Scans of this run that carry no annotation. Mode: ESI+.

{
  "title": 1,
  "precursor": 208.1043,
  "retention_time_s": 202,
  "peakList": [[84.9968, 9], [122.8354, 9], [123.0738, 9], [125.9939, 9], [126.8425, 9], [133.0808, 9], [136.0838, 9], [146.0949, 9], [148.0788, 8], [150.0606, 8], [178.1301, 18], [180.0767, 9], [192.1500, 26], [193.1527, 100]]
}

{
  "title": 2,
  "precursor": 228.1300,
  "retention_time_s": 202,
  "peakList": [[84.9981, 50], [98.9793, 50], [113.0062, 100], [121.0909, 50], [122.0966, 50], [127.0056, 50], [145.0216, 50], [149.1118, 50], [152.0834, 50], [169.1455, 50], [169.9708, 50], [176.0989, 50], [178.0626, 50], [179.9504, 50]]
}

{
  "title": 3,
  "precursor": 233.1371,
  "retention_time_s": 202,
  "peakList": [[56.9643, 22], [85.9740, 7], [98.9779, 30], [103.0627, 15], [107.0526, 7], [109.0452, 7], [115.0095, 15], [120.9069, 7], [131.0587, 7], [134.0976, 15], [160.1194, 15], [170.1028, 15], [187.1337, 100], [233.1409, 37]]
}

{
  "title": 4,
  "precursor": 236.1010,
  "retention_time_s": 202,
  "peakList": [[42.0334, 100], [57.0343, 100], [99.9759, 100], [122.0982, 100], [123.0738, 100], [132.0872, 100], [135.0628, 100], [136.1084, 100], [138.0996, 100], [145.0741, 100], [148.1198, 100], [153.8598, 100], [160.1194, 100], [177.1505, 100]]
}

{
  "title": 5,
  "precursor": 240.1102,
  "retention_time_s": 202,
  "peakList": [[40.9651, 23], [45.0336, 8], [46.0674, 8], [54.9865, 15], [59.0492, 15], [60.0829, 8], [72.0559, 8], [73.0315, 15], [84.0820, 8], [98.9779, 100], [99.9787, 15], [141.0433, 15], [212.0798, 15], [240.1083, 72]]
}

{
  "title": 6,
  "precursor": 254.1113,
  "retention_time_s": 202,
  "peakList": [[41.9023, 5], [57.0672, 5], [59.0492, 5], [68.9584, 5], [73.0327, 5], [74.9986, 5], [83.0529, 5], [87.0458, 11], [88.0781, 16], [98.9793, 16], [103.0555, 11], [107.0497, 11], [120.0816, 100], [136.0822, 11]]
}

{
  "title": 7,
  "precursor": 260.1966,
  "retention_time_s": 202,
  "peakList": [[60.0818, 4], [85.0305, 100], [98.9765, 2]]
}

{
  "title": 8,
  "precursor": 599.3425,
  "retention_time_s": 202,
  "peakList": [[60.0818, 4], [80.9518, 3], [85.0305, 100], [98.9779, 3], [99.0856, 3], [136.0675, 3], [144.1074, 8], [173.0241, 3], [201.1261, 3], [260.1891, 4], [335.0802, 3], [401.1198, 3], [494.8974, 3], [523.7987, 3]]
}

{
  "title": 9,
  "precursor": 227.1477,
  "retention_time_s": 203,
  "peakList": [[84.9981, 33], [93.0611, 33], [103.0128, 67], [120.0030, 33], [121.0646, 33], [124.0126, 33], [125.1027, 33], [126.0223, 33], [135.1003, 67], [149.1204, 100], [159.0701, 33], [223.9966, 67], [224.1522, 67], [224.9778, 67]]
}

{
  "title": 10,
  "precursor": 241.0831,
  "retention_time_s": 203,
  "peakList": [[98.9779, 100], [154.0446, 8]]
}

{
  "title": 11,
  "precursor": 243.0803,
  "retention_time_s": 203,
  "peakList": [[42.0361, 8], [98.9793, 100], [100.9761, 23], [102.9785, 8], [109.1039, 8], [112.0060, 8], [118.0756, 12], [119.0780, 12], [139.0260, 8], [142.0431, 8], [143.0129, 17], [154.0464, 8], [156.0448, 67], [197.0748, 8]]
}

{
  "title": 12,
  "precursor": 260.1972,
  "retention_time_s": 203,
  "peakList": [[60.0829, 4], [85.0305, 100]]
}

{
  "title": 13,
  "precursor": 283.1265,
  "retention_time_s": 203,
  "peakList": [[60.0829, 6], [85.0318, 80], [98.9751, 5], [99.0842, 3], [100.0251, 4], [112.0432, 3], [136.0658, 100], [144.1057, 3], [148.0668, 3], [177.0700, 3], [200.9806, 3], [242.0088, 3], [260.1913, 3]]
}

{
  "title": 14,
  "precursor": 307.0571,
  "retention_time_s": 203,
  "peakList": [[73.0663, 8], [91.0802, 8], [92.0565, 8], [101.0453, 8], [107.9692, 8], [108.9630, 8], [125.9072, 8], [136.0675, 24], [175.0022, 72], [183.0041, 16], [225.0157, 100], [246.8757, 24], [288.8909, 16], [307.0542, 16]]
}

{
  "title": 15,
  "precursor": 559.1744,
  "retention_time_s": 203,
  "peakList": [[159.0311, 38], [290.1798, 2], [291.0783, 100]]
}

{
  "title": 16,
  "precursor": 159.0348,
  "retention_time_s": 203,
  "peakList": [[43.0185, 9], [47.9297, 9], [52.9527, 9], [54.9865, 53], [56.0504, 9], [56.9674, 11], [57.9367, 9], [60.0839, 11], [61.0717, 9], [62.0309, 9], [71.9521, 32], [76.9326, 11], [95.0605, 11], [98.9778, 100]]
}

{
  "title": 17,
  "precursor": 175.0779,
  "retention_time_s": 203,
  "peakList": [[41.0407, 14], [43.0185, 14], [57.0342, 14], [59.0373, 14], [60.0589, 14], [61.0409, 41], [68.0325, 14], [70.0680, 100], [71.0111, 27], [85.0278, 68], [97.0341, 55], [98.9750, 27], [130.0694, 41], [144.9554, 27]]
}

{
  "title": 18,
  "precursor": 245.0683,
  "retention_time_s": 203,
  "peakList": [[45.9444, 4], [47.9647, 4], [57.0714, 4], [58.9963, 4], [61.0596, 4], [80.0502, 18], [80.9391, 4], [98.0098, 4], [98.9638, 4], [102.9713, 18], [108.0494, 7], [114.0378, 15], [142.0363, 100], [170.0366, 11]]
}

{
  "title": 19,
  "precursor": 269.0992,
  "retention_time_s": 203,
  "peakList": [[137.0494, 100]]
}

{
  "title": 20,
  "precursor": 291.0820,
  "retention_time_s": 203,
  "peakList": [[137.0494, 21], [159.0327, 100]]
}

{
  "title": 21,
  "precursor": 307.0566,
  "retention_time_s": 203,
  "peakList": [[80.1105, 8], [94.0833, 8], [98.9819, 8], [121.0428, 8], [154.8619, 8], [159.0327, 100], [161.0435, 8], [169.1014, 8], [175.0113, 47], [181.0131, 8], [194.2478, 8], [211.1147, 8], [225.0197, 30], [225.1968, 8]]
}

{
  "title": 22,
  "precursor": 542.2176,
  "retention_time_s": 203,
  "peakList": [[147.8547, 8], [157.0786, 8], [160.0143, 8], [177.2232, 8], [179.9294, 8], [184.0739, 8], [185.8591, 8], [192.2414, 8], [217.8261, 8], [332.9864, 17], [396.9140, 17], [412.9367, 17], [501.2261, 17], [542.2169, 100]]
}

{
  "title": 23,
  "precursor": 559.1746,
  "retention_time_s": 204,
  "peakList": [[159.0327, 35], [291.0803, 100]]
}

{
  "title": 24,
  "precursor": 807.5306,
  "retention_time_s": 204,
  "peakList": [[46.9607, 10], [130.0629, 5], [137.1745, 5], [139.1087, 5], [159.0363, 21], [174.9908, 5], [179.1649, 5], [184.0759, 15], [236.7336, 10], [289.0363, 10], [291.0827, 100], [729.5480, 10], [750.0977, 10], [807.5336, 54]]
}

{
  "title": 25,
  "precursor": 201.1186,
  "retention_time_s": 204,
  "peakList": [[54.9875, 11], [55.9715, 11], [71.9557, 23], [82.0415, 34], [97.0771, 34], [98.9778, 100], [99.9814, 45], [116.9922, 23], [119.0334, 34], [128.9642, 23], [137.0478, 23], [140.0052, 23], [140.9580, 23], [146.9572, 23]]
}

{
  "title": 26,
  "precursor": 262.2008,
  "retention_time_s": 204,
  "peakList": [[46.0655, 7], [58.0256, 4], [59.0697, 4], [60.0807, 7], [61.0804, 4], [68.0917, 4], [85.0304, 100], [86.0351, 50], [87.0352, 58], [99.0826, 7], [100.0882, 7], [102.9698, 7], [142.0346, 7], [146.1117, 7]]
}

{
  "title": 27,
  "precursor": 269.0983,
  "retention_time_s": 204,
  "peakList": [[137.0510, 100]]
}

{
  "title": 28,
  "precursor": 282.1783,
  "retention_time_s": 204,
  "peakList": [[60.0556, 2], [98.9750, 14], [136.0673, 2], [137.0510, 100], [240.9930, 5]]
}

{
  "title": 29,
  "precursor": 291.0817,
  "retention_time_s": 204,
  "peakList": [[159.0327, 100]]
}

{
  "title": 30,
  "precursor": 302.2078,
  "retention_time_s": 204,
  "peakList": [[41.0398, 2], [44.0496, 2], [61.0277, 2], [62.0674, 2], [81.0681, 7], [84.0819, 5], [98.9791, 5], [102.0933, 100], [102.9698, 10], [123.1189, 41], [128.1101, 5], [159.0292, 59], [260.9669, 5], [302.2119, 16]]
}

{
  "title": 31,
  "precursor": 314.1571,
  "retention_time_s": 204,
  "peakList": [[137.0494, 100]]
}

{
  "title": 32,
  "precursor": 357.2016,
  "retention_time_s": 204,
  "peakList": [[41.0020, 3], [55.0542, 3], [72.0821, 100], [89.1098, 37], [98.9764, 3], [137.0461, 82], [140.9864, 3], [176.9053, 3], [181.9484, 3], [182.0678, 3], [193.8875, 3], [206.1011, 3], [214.9587, 8], [296.9529, 5]]
}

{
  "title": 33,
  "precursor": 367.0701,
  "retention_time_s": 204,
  "peakList": [[59.0611, 8], [68.0337, 4], [81.0529, 8], [89.1112, 4], [98.9778, 12], [99.0938, 26], [137.0510, 12], [149.8574, 4], [158.0665, 4], [158.9778, 4], [174.9927, 16], [176.1453, 16], [235.0177, 100], [244.1624, 12]]
}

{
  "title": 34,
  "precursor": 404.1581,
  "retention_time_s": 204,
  "peakList": [[133.0514, 4], [136.0657, 60], [137.0510, 100], [159.0309, 4], [175.0038, 4], [176.1491, 4], [184.0663, 4], [235.0242, 4], [269.0979, 4]]
}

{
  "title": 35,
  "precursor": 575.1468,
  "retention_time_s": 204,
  "peakList": [[73.0867, 4], [121.1108, 4], [136.0640, 13], [137.0494, 9], [172.0400, 4], [175.0094, 4], [238.1109, 4], [249.8276, 4], [273.0569, 4], [307.0539, 100], [307.1869, 4], [307.9386, 4], [328.6767, 4], [470.9300, 9]]
}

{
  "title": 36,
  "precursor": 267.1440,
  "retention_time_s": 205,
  "peakList": [[68.0512, 67], [85.0798, 100], [99.0507, 33], [134.0684, 33], [136.0643, 67], [137.0480, 100], [141.0467, 33], [151.0661, 33], [152.0748, 33], [168.0689, 29], [203.0562, 33], [204.1210, 33], [216.1972, 33], [240.9803, 33]]
}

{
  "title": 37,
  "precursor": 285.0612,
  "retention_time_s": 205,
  "peakList": [[60.0470, 50], [70.8833, 50], [72.0810, 50], [97.0911, 50], [101.0072, 50], [136.0659, 100], [137.0529, 50], [138.0716, 100], [138.9581, 50], [139.9523, 50], [144.0485, 50], [153.0452, 50], [161.9993, 100], [195.0795, 100]]
}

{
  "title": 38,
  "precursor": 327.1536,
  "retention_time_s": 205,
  "peakList": [[42.0352, 8], [59.0622, 100], [98.9863, 9], [137.0497, 5]]
}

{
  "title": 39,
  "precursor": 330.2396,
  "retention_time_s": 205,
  "peakList": [[45.0572, 19], [59.0644, 48], [60.0873, 29], [67.0544, 10], [85.0306, 100], [98.9891, 29], [103.0471, 10], [109.1084, 10], [127.1165, 10], [133.1084, 10], [137.0497, 10], [144.1041, 19], [228.9052, 19], [270.9228, 19]]
}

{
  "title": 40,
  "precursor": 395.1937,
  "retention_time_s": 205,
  "peakList": [[85.0785, 7], [110.0735, 5], [127.1023, 100], [159.0294, 3]]
}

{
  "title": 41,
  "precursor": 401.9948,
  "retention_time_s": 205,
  "peakList": [[48.9794, 10], [98.8983, 10], [109.0365, 10], [110.0764, 10], [116.0337, 10], [127.1023, 100], [129.0570, 10], [134.0326, 21], [136.9065, 10], [154.9373, 10], [159.0294, 21], [164.0629, 10], [169.1822, 10], [319.9836, 41]]
}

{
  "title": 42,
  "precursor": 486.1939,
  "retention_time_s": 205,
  "peakList": [[51.0145, 15], [85.8672, 15], [86.1005, 15], [95.0908, 15], [123.0489, 15], [137.0497, 30], [145.0843, 100], [171.1254, 15], [185.1053, 15], [190.0345, 15], [195.2268, 15], [199.1520, 15], [207.1682, 15], [218.1045, 45]]
}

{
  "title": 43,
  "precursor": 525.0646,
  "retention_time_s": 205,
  "peakList": [[60.0568, 25], [116.9073, 25], [184.0819, 25], [218.1087, 25], [256.7234, 25], [259.0887, 25], [266.2289, 25], [328.9500, 25], [332.9973, 100], [344.7630, 25], [402.8868, 25], [405.0052, 25], [409.4009, 25], [465.0419, 75]]
}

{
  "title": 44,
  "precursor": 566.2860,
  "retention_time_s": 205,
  "peakList": [[98.1199, 14], [101.0736, 14], [107.9561, 14], [120.0801, 83], [132.0533, 14], [157.1775, 14], [228.1446, 28], [229.1306, 28], [246.1521, 56], [276.1455, 100], [321.1285, 28], [376.2096, 56], [393.2386, 28], [548.2725, 28]]
}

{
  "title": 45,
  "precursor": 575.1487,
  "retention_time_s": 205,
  "peakList": [[112.0700, 4], [120.0816, 4], [134.9012, 4], [166.8595, 4], [175.0023, 9], [244.0553, 4], [247.0989, 4], [265.2576, 9], [276.1361, 9], [281.1352, 4], [298.0855, 4], [307.0544, 100], [369.2367, 9], [470.9430, 9]]
}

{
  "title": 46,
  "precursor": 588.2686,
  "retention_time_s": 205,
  "peakList": [[42.0489, 25], [79.0488, 50], [112.1117, 25], [116.0292, 25], [138.0881, 25], [155.0476, 25], [175.0116, 25], [179.9939, 25], [240.1716, 25], [248.0630, 25], [258.0017, 25], [307.0643, 100], [489.1960, 75], [501.4378, 50]]
}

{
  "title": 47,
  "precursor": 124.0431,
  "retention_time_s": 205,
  "peakList": [[42.0352, 8], [53.0407, 10], [78.0362, 100], [79.0438, 5], [80.0528, 96], [106.0329, 6], [124.0424, 38]]
}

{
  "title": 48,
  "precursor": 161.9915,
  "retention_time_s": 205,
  "peakList": [[43.0186, 4], [51.0235, 4], [52.0242, 4], [53.0377, 12], [78.0374, 100], [79.0475, 8], [80.0503, 64], [82.9992, 8], [85.0319, 8], [103.0414, 8], [107.0614, 12], [124.0440, 39], [133.0727, 8], [134.0717, 43]]
}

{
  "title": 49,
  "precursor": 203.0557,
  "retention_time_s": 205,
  "peakList": [[58.9964, 100], [61.9270, 8], [68.9666, 8], [70.0657, 8], [73.0147, 8], [82.9979, 24], [86.9895, 16], [88.0202, 8], [100.0237, 40], [111.0044, 16], [116.0171, 32], [125.0195, 16], [134.0684, 16], [161.9904, 16]]
}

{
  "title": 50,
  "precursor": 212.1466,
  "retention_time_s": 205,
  "peakList": [[45.0327, 50], [52.0353, 50], [86.9790, 50], [93.0462, 50], [95.9603, 50], [98.0712, 100], [98.9793, 100], [110.0823, 100], [119.0643, 50], [124.0455, 50], [135.1021, 43], [136.0249, 43], [137.9098, 43], [195.0991, 50]]
}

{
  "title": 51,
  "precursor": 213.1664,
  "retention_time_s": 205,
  "peakList": [[59.0644, 50], [59.9937, 50], [83.0530, 50], [92.9947, 50], [98.0726, 50], [112.9257, 100], [113.1184, 50], [127.1387, 50], [138.0980, 50], [154.1232, 100], [167.1228, 50], [183.9180, 50], [196.1015, 50], [197.0947, 50]]
}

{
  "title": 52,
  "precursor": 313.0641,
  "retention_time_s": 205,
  "peakList": [[45.0478, 5], [45.9826, 5], [57.0736, 5], [59.0504, 5], [91.0574, 10], [98.9765, 5], [101.9529, 5], [119.1226, 5], [123.0754, 5], [137.0497, 100], [146.9336, 5], [164.1097, 5], [172.9318, 5], [181.0210, 14]]
}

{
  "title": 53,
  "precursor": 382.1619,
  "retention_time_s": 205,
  "peakList": [[47.9658, 10], [51.0215, 10], [74.0765, 12], [99.8706, 12], [114.0710, 100], [137.0480, 69], [182.0833, 36], [234.9966, 12], [236.9179, 12], [258.9665, 12], [299.9908, 12], [319.2851, 12], [372.2810, 12], [374.7065, 12]]
}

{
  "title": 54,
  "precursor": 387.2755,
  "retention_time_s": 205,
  "peakList": [[72.0822, 50], [86.0992, 100], [114.0635, 50], [119.0674, 50], [122.0191, 50], [127.1023, 50], [136.0594, 100], [137.0464, 50], [171.1584, 50], [185.1742, 100], [189.1328, 100], [199.1480, 100], [304.9181, 100], [369.0936, 100]]
}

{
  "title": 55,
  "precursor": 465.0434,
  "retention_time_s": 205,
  "peakList": [[197.0257, 100], [199.1480, 100], [232.0158, 50], [245.3061, 50], [262.9736, 50], [297.3701, 50], [301.8339, 50], [302.3542, 50], [307.0471, 50], [320.9824, 50], [332.9896, 50], [344.9979, 50], [350.9805, 50], [379.9178, 50]]
}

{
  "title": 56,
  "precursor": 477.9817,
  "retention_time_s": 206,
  "peakList": [[44.0479, 100], [180.9794, 100], [217.0100, 100], [256.9801, 100], [281.0645, 100], [307.0569, 100], [307.2786, 100], [316.9290, 100], [330.9002, 100], [336.8011, 100], [353.0319, 100], [356.9215, 100], [384.9444, 100], [403.7956, 100]]
}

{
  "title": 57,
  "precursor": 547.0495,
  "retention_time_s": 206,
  "peakList": [[43.9481, 50], [44.0665, 50], [46.0532, 50], [110.0602, 50], [195.8399, 50], [265.0836, 50], [277.1155, 50], [286.2196, 50], [299.0957, 50], [299.8497, 50], [313.0603, 50], [323.1666, 50], [354.9674, 100], [414.9904, 100]]
}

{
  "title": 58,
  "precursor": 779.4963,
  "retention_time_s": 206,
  "peakList": [[93.8913, 50], [102.1190, 50], [118.9279, 50], [184.0838, 100], [214.7716, 50], [234.8824, 50], [240.1651, 50], [295.3572, 50], [344.8283, 50], [373.8690, 50], [376.0352, 50], [378.2841, 50], [450.0478, 100], [609.2786, 100]]
}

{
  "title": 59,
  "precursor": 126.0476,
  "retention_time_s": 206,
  "peakList": [[42.0343, 50], [44.9563, 43], [46.0265, 43], [52.0384, 43], [57.9903, 43], [58.9737, 43], [68.0153, 43], [77.8935, 43], [78.0325, 43], [80.0528, 100], [81.0518, 50], [82.0583, 100], [85.0047, 50], [113.0093, 50]]
}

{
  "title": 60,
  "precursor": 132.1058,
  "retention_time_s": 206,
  "peakList": [[40.0679, 21], [43.0288, 21], [44.0507, 50], [44.9149, 21], [45.0242, 21], [45.9321, 21], [47.0571, 21], [51.0205, 21], [52.0708, 21], [52.8986, 50], [57.0566, 21], [62.9286, 100], [69.0589, 25], [83.0568, 25]]
}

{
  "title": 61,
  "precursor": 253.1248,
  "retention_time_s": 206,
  "peakList": [[42.9237, 50], [44.0507, 50], [55.0533, 50], [70.0716, 50], [95.0853, 50], [96.0856, 50], [98.0991, 50], [99.0577, 50], [101.0609, 100], [107.0658, 50], [109.0981, 50], [119.8677, 50], [141.0551, 100], [166.9376, 100]]
}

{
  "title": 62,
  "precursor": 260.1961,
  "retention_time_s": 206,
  "peakList": [[60.0819, 5], [71.0882, 3], [85.0306, 100], [98.9766, 16], [99.0828, 4], [144.1042, 3]]
}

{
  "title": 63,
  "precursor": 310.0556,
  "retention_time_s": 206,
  "peakList": [[57.0726, 19], [59.0644, 13], [60.0579, 19], [84.0460, 13], [85.0293, 100], [98.9766, 45], [101.0623, 13], [152.0748, 13], [166.0545, 13], [180.0712, 38], [196.9547, 13], [198.0825, 32], [208.1403, 13], [236.1334, 32]]
}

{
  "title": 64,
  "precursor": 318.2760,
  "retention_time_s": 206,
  "peakList": [[45.9655, 5], [79.0376, 5], [81.0898, 5], [85.0306, 5], [88.0769, 10], [88.8740, 5], [98.9766, 21], [101.0609, 10], [106.0879, 10], [147.0853, 10], [235.9326, 10], [257.9770, 10], [300.2733, 16], [318.2740, 100]]
}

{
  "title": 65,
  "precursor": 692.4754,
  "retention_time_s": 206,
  "peakList": [[143.1761, 33], [146.0848, 33], [150.8279, 33], [161.9779, 33], [184.0743, 100], [192.7800, 33], [193.8194, 33], [200.9370, 33], [204.8767, 33], [213.8849, 33], [218.0527, 33], [346.7047, 67], [420.7794, 67], [551.6871, 67]]
}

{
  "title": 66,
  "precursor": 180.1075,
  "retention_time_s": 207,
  "peakList": [[45.0336, 5], [56.9664, 19], [65.9621, 5], [78.9501, 5], [80.0503, 10], [81.9603, 5], [93.0612, 14], [94.0644, 5], [97.9905, 5], [106.0706, 5], [108.0832, 100], [134.0993, 14], [135.1086, 10], [180.1089, 24]]
}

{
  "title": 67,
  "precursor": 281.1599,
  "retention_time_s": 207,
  "peakList": [[46.0646, 33], [56.0389, 33], [72.0811, 100], [78.9764, 33], [82.0252, 33], [83.0658, 33], [98.9780, 67], [108.0847, 67], [149.0296, 67], [150.0349, 67], [154.9391, 67], [198.9914, 67], [245.0795, 67], [263.1811, 67]]
}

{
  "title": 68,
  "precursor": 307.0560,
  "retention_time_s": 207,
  "peakList": [[75.9167, 30], [98.9598, 15], [102.9815, 15], [110.9733, 15], [122.9850, 15], [134.0652, 15], [136.0659, 60], [139.1090, 15], [140.1452, 15], [140.9883, 15], [159.9791, 15], [175.0079, 100], [225.0181, 75], [243.0311, 30]]
}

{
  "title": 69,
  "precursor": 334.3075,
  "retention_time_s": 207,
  "peakList": [[44.0516, 100], [59.0644, 50], [83.0837, 50], [86.0301, 50], [151.0489, 50], [165.1286, 50], [171.8874, 50], [188.2043, 50], [210.0383, 50], [218.1938, 50], [232.9244, 50], [245.2379, 50], [273.2224, 50], [280.2735, 50]]
}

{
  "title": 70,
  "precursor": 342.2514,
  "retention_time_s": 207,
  "peakList": [[45.9188, 9], [70.0669, 38], [73.0760, 19], [74.0995, 28], [98.9780, 56], [137.0480, 28], [183.1526, 19], [196.9448, 19], [197.9539, 19], [229.1647, 19], [240.9978, 100], [256.9779, 19], [259.0096, 28], [259.9490, 19]]
}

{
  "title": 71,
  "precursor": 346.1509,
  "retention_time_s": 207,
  "peakList": [[59.0612, 25], [70.0646, 25], [85.0293, 50], [86.0992, 25], [98.9877, 100], [106.0329, 25], [136.0709, 25], [137.0760, 25], [137.9841, 25], [156.9697, 50], [162.0996, 25], [174.9967, 50], [180.9587, 25], [304.9207, 50]]
}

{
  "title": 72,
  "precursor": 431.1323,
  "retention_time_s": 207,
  "peakList": [[59.0623, 100], [72.9379, 33], [98.9919, 33], [108.0862, 33], [136.0659, 100], [162.0692, 33], [163.0654, 33], [188.2352, 33], [197.0375, 67], [214.9571, 33], [221.7518, 33], [252.0477, 33], [255.0082, 33], [256.9734, 33]]
}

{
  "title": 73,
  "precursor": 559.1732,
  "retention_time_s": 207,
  "peakList": [[52.9794, 6], [125.0918, 6], [159.0313, 36], [161.2115, 6], [219.7869, 6], [232.1251, 6], [291.0785, 100], [367.3596, 6], [401.2637, 6], [412.8518, 6], [443.1250, 6], [448.5495, 6], [452.8667, 6], [454.9357, 12]]
}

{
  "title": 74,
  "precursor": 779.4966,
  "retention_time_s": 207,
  "peakList": [[94.0998, 50], [147.8738, 50], [159.0419, 50], [184.0743, 100], [218.7588, 50], [258.9078, 50], [291.0857, 100], [291.3184, 50], [298.9378, 50], [378.0875, 50], [415.8986, 50], [672.1318, 100], [701.5102, 100], [735.5327, 100]]
}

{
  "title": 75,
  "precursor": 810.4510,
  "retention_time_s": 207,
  "peakList": [[55.0606, 12], [131.9855, 12], [179.0844, 12], [184.2097, 12], [275.9658, 12], [309.2625, 12], [344.7918, 12], [393.9469, 12], [454.9836, 12], [476.0379, 12], [528.2925, 12], [704.0660, 23], [779.5036, 23], [810.4613, 100]]
}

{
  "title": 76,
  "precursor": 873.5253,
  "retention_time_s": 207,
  "peakList": [[217.2089, 25], [253.8896, 25], [378.3690, 25], [388.2826, 25], [442.1995, 25], [491.1252, 25], [547.4897, 100], [583.3356, 25], [600.8198, 25], [609.5910, 25], [625.5338, 25], [668.4205, 25], [705.8795, 25], [726.8719, 25]]
}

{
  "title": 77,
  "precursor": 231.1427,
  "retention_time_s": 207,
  "peakList": [[44.0618, 50], [72.0500, 50], [86.0978, 100], [98.9667, 50], [131.0459, 50], [143.0667, 43], [144.1665, 43], [144.9878, 43], [148.1216, 43], [157.1916, 50], [171.0481, 50], [196.9684, 50], [203.0641, 50], [214.0019, 50]]
}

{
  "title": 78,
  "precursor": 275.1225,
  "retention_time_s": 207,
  "peakList": [[81.0416, 18], [86.0092, 36], [98.9765, 100], [110.1000, 18], [126.0744, 18], [150.0624, 36], [174.8795, 18], [177.2160, 16], [192.9204, 18], [214.9343, 18], [218.1771, 18], [237.1407, 18], [256.9800, 18], [258.1235, 18]]
}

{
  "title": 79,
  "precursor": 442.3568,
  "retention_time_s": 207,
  "peakList": [[84.0910, 50], [95.0565, 50], [98.9583, 50], [125.1420, 50], [130.0711, 50], [137.0463, 50], [153.9488, 50], [156.1537, 50], [158.1003, 50], [174.0479, 100], [175.1212, 100], [256.9800, 100], [257.9768, 100], [258.9868, 100]]
}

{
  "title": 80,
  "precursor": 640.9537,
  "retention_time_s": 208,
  "peakList": [[73.0363, 50], [117.0836, 50], [120.9378, 50], [164.8866, 50], [167.8794, 50], [168.8843, 50], [176.9130, 50], [184.0761, 100], [185.0690, 50], [193.1098, 50], [194.0562, 50], [203.1542, 50], [219.8347, 50], [454.9624, 100]]
}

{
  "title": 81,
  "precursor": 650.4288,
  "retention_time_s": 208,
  "peakList": [[89.0622, 67], [104.1327, 67], [162.9218, 33], [177.1262, 33], [201.8164, 33], [203.9723, 33], [207.8443, 33], [210.9782, 33], [211.1763, 33], [234.2646, 33], [237.7730, 33], [249.2397, 33], [266.3137, 33], [509.3932, 100]]
}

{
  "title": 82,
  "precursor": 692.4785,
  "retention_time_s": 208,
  "peakList": [[61.9237, 25], [96.0566, 25], [113.9900, 25], [119.0183, 25], [182.9624, 25], [184.0838, 100], [206.2346, 25], [251.7219, 25], [275.8232, 25], [317.9630, 25], [320.9168, 25], [323.2953, 25], [331.7340, 25], [692.4753, 75]]
}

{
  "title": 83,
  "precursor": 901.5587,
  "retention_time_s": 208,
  "peakList": [[46.0493, 33], [51.0395, 33], [64.0258, 33], [67.0693, 33], [106.1284, 33], [119.8476, 33], [240.9475, 33], [288.2225, 33], [291.0760, 33], [300.1149, 33], [311.1981, 33], [373.3528, 67], [575.5308, 100], [816.8428, 67]]
}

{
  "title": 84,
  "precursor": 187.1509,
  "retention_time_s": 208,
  "peakList": [[55.0575, 50], [56.0452, 50], [58.9791, 43], [61.0421, 43], [62.0520, 43], [80.9771, 50], [83.0657, 50], [84.9968, 50], [100.0785, 50], [104.0424, 50], [141.0667, 50], [143.0634, 50], [170.0808, 100], [172.8208, 50]]
}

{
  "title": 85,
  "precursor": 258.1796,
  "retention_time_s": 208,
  "peakList": [[54.9845, 3], [60.0840, 3], [71.9534, 6], [85.0292, 73], [97.0661, 6], [98.9793, 100], [99.9801, 8], [100.0954, 3], [107.0265, 3], [112.9226, 8], [116.9863, 3], [137.9906, 3], [144.1075, 3], [154.9390, 6]]
}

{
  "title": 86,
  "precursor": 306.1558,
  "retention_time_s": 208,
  "peakList": [[43.9434, 33], [46.0665, 67], [56.9643, 33], [74.0620, 67], [98.9793, 67], [119.0382, 67], [130.0727, 67], [132.0791, 67], [136.0691, 100], [144.0822, 67], [159.1003, 100], [170.0643, 67], [264.9691, 67], [281.7953, 67]]
}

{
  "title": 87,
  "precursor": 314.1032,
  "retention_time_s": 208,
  "peakList": [[97.0315, 14], [136.0642, 28], [137.0496, 100], [164.0611, 4]]
}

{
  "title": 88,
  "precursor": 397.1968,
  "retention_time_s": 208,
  "peakList": [[43.0260, 12], [58.0192, 6], [67.9492, 6], [84.0833, 12], [100.0799, 12], [101.1089, 6], [129.1064, 49], [136.0691, 18], [137.0496, 100], [175.1752, 12], [180.9832, 12], [256.9756, 34], [270.9203, 12], [336.8990, 12]]
}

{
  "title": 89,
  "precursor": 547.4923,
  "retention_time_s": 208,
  "peakList": [[134.8555, 33], [141.1318, 33], [153.9348, 33], [160.8120, 33], [179.0636, 33], [182.0833, 33], [183.1278, 67], [195.9460, 33], [202.9480, 33], [209.1430, 33], [305.1635, 67], [324.9957, 67], [539.6910, 67], [547.4959, 100]]
}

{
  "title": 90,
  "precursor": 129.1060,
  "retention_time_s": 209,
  "peakList": [[55.0554, 3], [56.0505, 16], [67.0555, 3], [68.0489, 3], [70.0563, 3], [81.0467, 3], [82.0531, 9], [83.0645, 6], [84.0820, 100], [84.9826, 3], [100.0898, 3], [101.9415, 3], [111.0976, 3], [127.0816, 3]]
}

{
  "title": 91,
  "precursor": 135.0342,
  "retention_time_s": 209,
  "peakList": [[40.0323, 43], [40.9975, 100], [43.0315, 43], [43.9500, 50], [48.9843, 43], [50.0126, 43], [53.0162, 50], [54.0165, 43], [56.0505, 43], [77.0425, 50], [84.0846, 100], [93.0462, 50], [107.0599, 50], [112.1370, 50]]
}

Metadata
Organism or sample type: Homo sapiens
Mass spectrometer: ABI Sciex 6600 TripleTOF
Run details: material: breast cancer cells; genotype: wild type; strain: MCF-7; chromatography: Reversed phase; ACQUITY UPLC BEH Amide (100 x 2.1mm,1.7um)
Title: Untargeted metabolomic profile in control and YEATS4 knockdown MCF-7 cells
